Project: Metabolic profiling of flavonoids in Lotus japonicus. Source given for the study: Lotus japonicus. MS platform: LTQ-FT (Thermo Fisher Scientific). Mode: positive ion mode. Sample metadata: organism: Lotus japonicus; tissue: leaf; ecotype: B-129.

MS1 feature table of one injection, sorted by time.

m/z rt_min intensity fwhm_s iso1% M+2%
1218.390 6.52 3.8e4 9 - -
1388.445 6.52 2.6e4 9 103 -
1218.891 6.52 2.2e4 7 - -
1038.842 6.52 2.2e4 9 71 -
362.097 6.52 1.8e4 4 - -
1065.312 6.52 1.7e4 10 - -
533.155 6.54 9.5e4 12 34 -
1046.329 6.54 8.9e4 9 - -
696.726 6.54 3.9e4 11 - -
503.208 6.54 2.8e4 6 - -
323.073 6.54 2.1e4 3 - -
746.328 6.54 2.1e4 11 57 -
437.636 6.54 1.9e4 10 - -
366.109 6.54 1.6e4 12 - -
769.192 6.55 3.3e4 7 - -
675.209 6.55 2.6e4 6 - -
1123.640 6.56 3.9e4 3 - -
786.182 6.57 9.8e4 7 28 -
759.163 6.57 3.3e4 7 - -
323.074 6.57 2.6e4 6 - -
1128.298 6.57 2.1e4 4 - -
846.268 6.57 1.7e4 5 80 -
821.167 6.57 1.6e4 7 - -
249.206 6.59 2.8e4 4 - -
821.152 6.59 2.5e4 10 - -
933.224 6.59 1.7e4 8 - -
376.038 6.60 4.5e4 27 - -
271.188 6.63 2.8e4 4 - -
383.086 6.64 3.6e4 3 - -
302.144 6.64 2.4e4 2 - -
263.015 6.67 1.1e5 3 - -
1142.609 6.67 1.6e4 4 - -
376.038 6.68 3.5e4 5 - -
255.097 6.68 1.8e4 8 - -
266.232 6.69 1.7e4 10 - -
249.206 6.73 2.3e4 8 - -
271.189 6.74 6.0e4 3 - -
1126.693 6.74 2.1e4 6 - -
273.048 6.74 1.6e4 5 - -
570.327 6.74 1.6e4 5 - -
561.136 6.77 3.6e4 3 - -
378.035 6.77 4.2e4 16 - -
263.016 6.79 2.2e4 3 - -
365.105 6.79 1.9e4 8 - -
1142.658 6.79 1.7e4 31 - -
1118.722 6.80 5.4e4 32 - -
551.351 6.80 1.8e4 16 - -
249.206 6.82 2.2e4 5 - -
821.151 6.83 2.4e4 3 - -
1141.657 6.86 6.6e4 28 - -
380.031 6.86 5.8e4 3 - -
821.170 6.86 2.2e4 2 - -
249.206 6.88 2.3e4 4 16 -
744.083 6.88 2.0e4 9 - -
266.232 6.90 1.7e4 5 - -
821.196 6.93 4.6e4 13 27 -
1119.725 6.93 3.6e4 32 - -
1125.721 6.93 2.1e4 6 - -
249.206 6.93 1.8e4 3 - -
1124.746 6.94 7.7e4 4 - -
379.889 6.95 6.3e4 5 - -
459.102 6.96 2.5e4 6 - -
249.037 6.96 2.4e4 7 - -
800.266 6.96 1.7e4 14 - -
483.148 6.98 2.1e4 5 - -
337.089 7.01 4.9e4 3 - -
376.038 7.01 4.5e4 22 - -
814.988 7.01 2.1e4 3 - -
816.985 7.01 1.7e4 3 - -
1123.637 7.03 4.7e4 5 109 -
386.126 7.04 2.9e4 4 - -
411.147 7.04 2.8e4 4 - -
212.113 7.04 2.5e4 4 - -
351.069 7.04 1.7e4 5 - -
332.058 7.05 5.1e4 4 - -
665.104 7.05 1.9e4 4 - -
361.053 7.07 5.1e4 5 - -
307.079 7.07 3.5e4 4 - -
445.193 7.07 2.7e4 3 - -
1123.633 7.11 6.3e4 3 - -
390.092 7.11 2.3e4 6 - -
249.206 7.13 2.2e4 5 - -
1125.628 7.17 9.0e4 3 - -
378.035 7.18 5.0e4 26 - -
561.840 7.19 2.3e4 47 66 -
249.206 7.21 2.7e4 7 - -
610.269 7.25 4.9e4 3 - -
569.827 7.26 2.3e4 194 65 -
1123.644 7.28 8.8e4 2 - -
1125.629 7.28 2.3e4 2 - -
249.206 7.29 2.7e4 3 - -
609.267 7.30 1.1e5 3 - -
812.990 7.30 3.2e4 64 - -
820.979 7.33 1.8e4 8 - -
816.984 7.35 7.7e4 64 32 59
249.206 7.36 2.5e4 6 - -
377.044 7.39 8.5e4 3 - -
376.038 7.40 5.7e4 9 - -
1103.664 7.41 1.7e4 2 - -
570.324 7.42 2.6e4 3 - -
